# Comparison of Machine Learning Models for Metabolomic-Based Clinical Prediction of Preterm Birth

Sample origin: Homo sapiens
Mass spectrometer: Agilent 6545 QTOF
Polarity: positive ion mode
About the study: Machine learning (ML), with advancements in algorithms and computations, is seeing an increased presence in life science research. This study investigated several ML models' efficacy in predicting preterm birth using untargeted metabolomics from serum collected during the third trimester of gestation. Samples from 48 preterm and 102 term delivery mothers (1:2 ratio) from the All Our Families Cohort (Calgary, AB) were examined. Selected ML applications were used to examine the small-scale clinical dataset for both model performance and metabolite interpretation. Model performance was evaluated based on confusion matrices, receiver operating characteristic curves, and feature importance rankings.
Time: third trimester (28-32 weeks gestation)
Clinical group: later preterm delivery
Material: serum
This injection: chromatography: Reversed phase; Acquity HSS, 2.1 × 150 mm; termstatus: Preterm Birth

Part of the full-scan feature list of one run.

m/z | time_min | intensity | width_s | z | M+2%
585.370 | 10.14 | 7.7e2 | 13 | 2 | -
297.146 | 10.14 | 7.6e2 | 6 | - | -
580.291 | 10.14 | 6.0e2 | 6 | - | -
603.297 | 10.14 | 3.8e2 | 5 | - | -
311.145 | 10.14 | 2.8e2 | 6 | - | -
298.144 | 10.14 | 2.8e2 | 4 | - | -
267.172 | 10.15 | 8.9e2 | 4 | - | -
597.281 | 10.15 | 3.1e2 | 3 | - | -
309.181 | 10.15 | 3.1e2 | 1 | - | -
576.279 | 10.15 | 2.5e2 | 3 | - | -
568.336 | 10.16 | 8.5e2 | 5 | - | -
292.654 | 10.16 | 7.0e2 | 6 | - | -
98.984 | 10.16 | 4.1e2 | 3 | - | -
400.377 | 10.16 | 3.9e2 | 5 | - | -
69.994 | 10.16 | 3.6e2 | 3 | - | -
547.357 | 10.17 | 5.9e2 | 5 | - | -
443.806 | 10.18 | 6.3e2 | 14 | 2 | -
212.053 | 10.18 | 3.7e2 | 2 | - | -
466.321 | 10.18 | 3.2e2 | 7 | - | -
635.432 | 10.19 | 8.1e2 | 10 | 1 | -
582.893 | 10.22 | 3.7e2 | 6 | - | -
563.357 | 10.22 | 7.6e2 | 12 | - | -
343.223 | 10.24 | 5.0e2 | 4 | - | -
319.223 | 10.24 | 7.6e2 | 6 | - | -
544.336 | 10.25 | 4.9e2 | 4 | - | -
92.503 | 10.25 | 4.6e2 | 36 | - | -
560.879 | 10.26 | 4.4e2 | 11 | 2 | -
280.654 | 10.26 | 4.4e2 | 3 | - | -
269.208 | 10.26 | 3.1e2 | 2 | - | -
522.354 | 10.27 | 9.8e2 | 5 | - | -
345.165 | 10.27 | 3.3e2 | 2 | - | -
247.167 | 10.27 | 2.5e2 | 4 | - | -
243.135 | 10.28 | 4.2e2 | 12 | - | -
311.145 | 10.28 | 2.4e2 | 3 | - | -
563.859 | 10.29 | 5.5e2 | 12 | - | -
287.197 | 10.29 | 4.9e2 | 3 | - | -
204.138 | 10.29 | 4.9e2 | 5 | - | -
314.341 | 10.30 | 3.6e2 | 8 | - | -
539.368 | 10.30 | 2.8e2 | 7 | - | -
101.071 | 10.30 | 2.7e2 | 3 | - | -
69.994 | 10.31 | 4.9e2 | 8 | - | -
424.271 | 10.32 | 1.1e3 | 12 | - | -
421.793 | 10.32 | 4.2e2 | 12 | - | -
120.981 | 10.32 | 3.7e2 | 4 | - | -
541.344 | 10.32 | 9.7e2 | 12 | - | -
825.552 | 10.34 | 3.5e2 | 7 | - | -
259.631 | 10.34 | 2.8e2 | 2 | - | -
541.846 | 10.34 | 6.6e2 | 9 | - | -
538.866 | 10.34 | 5.1e2 | 13 | - | -
502.289 | 10.35 | 3.5e2 | 3 | - | -
480.307 | 10.35 | 1.0e3 | 4 | - | -
178.088 | 10.35 | 9.6e2 | 4 | - | -
166.580 | 10.35 | 4.0e2 | 4 | - | -
154.966 | 10.35 | 3.1e2 | 4 | - | -
424.773 | 10.36 | 5.0e2 | 12 | - | -
195.095 | 10.37 | 4.9e2 | 3 | - | -
393.158 | 10.37 | 3.8e2 | 2 | - | -
354.262 | 10.38 | 4.6e2 | 3 | - | -
399.174 | 10.38 | 6.7e2 | 4 | - | -
249.184 | 10.38 | 5.6e2 | 5 | - | -
438.296 | 10.38 | 4.5e2 | 4 | - | -
409.265 | 10.38 | 3.4e2 | 4 | - | -
591.406 | 10.39 | 7.0e2 | 9 | - | -
101.949 | 10.39 | 2.9e2 | 4 | - | -
112.966 | 10.39 | 2.8e2 | 4 | - | -
402.258 | 10.40 | 6.9e2 | 12 | - | -
107.966 | 10.40 | 4.2e2 | 28 | - | -
285.153 | 10.40 | 4.2e2 | 3 | - | -
517.354 | 10.40 | 3.3e2 | 9 | - | -
135.946 | 10.40 | 2.8e2 | 4 | - | -
531.351 | 10.40 | 4.6e2 | 3 | - | -
437.192 | 10.41 | 4.0e2 | 38 | - | -
311.146 | 10.41 | 3.6e2 | 7 | - | -
548.377 | 10.41 | 2.8e2 | 2 | - | -
100.076 | 10.41 | 2.7e2 | 9 | - | -
365.136 | 10.42 | 7.8e2 | 4 | - | -
263.198 | 10.43 | 1.1e3 | 5 | - | -
247.227 | 10.43 | 3.0e2 | 2 | - | -
489.338 | 10.43 | 3.1e2 | 2 | - | -
519.331 | 10.44 | 1.1e3 | 12 | - | -
516.853 | 10.44 | 5.4e2 | 12 | - | -
402.760 | 10.44 | 3.5e2 | 6 | - | -
636.404 | 10.44 | 3.5e2 | 11 | 2 | -
445.312 | 10.45 | 6.2e2 | 4 | - | -
101.071 | 10.45 | 2.5e2 | 2 | - | -
312.361 | 10.45 | 5.0e2 | 19 | - | -
104.107 | 10.46 | 4.4e2 | 7 | - | -
519.833 | 10.46 | 6.1e2 | 15 | - | -
781.526 | 10.48 | 4.1e2 | 10 | - | -
319.224 | 10.48 | 3.4e2 | 8 | - | -
289.641 | 10.49 | 4.4e2 | 6 | - | -
249.124 | 10.49 | 3.8e2 | 2 | - | -
476.320 | 10.50 | 5.5e2 | 3 | - | -
459.293 | 10.50 | 4.1e2 | 3 | - | -
294.205 | 10.50 | 3.6e2 | 3 | - | -
322.237 | 10.50 | 8.9e2 | 4 | - | -
494.840 | 10.51 | 6.2e2 | 11 | - | -
298.346 | 10.51 | 4.1e2 | 25 | - | -
482.359 | 10.51 | 2.9e2 | 4 | - | -
113.963 | 10.53 | 4.0e2 | 6 | - | -
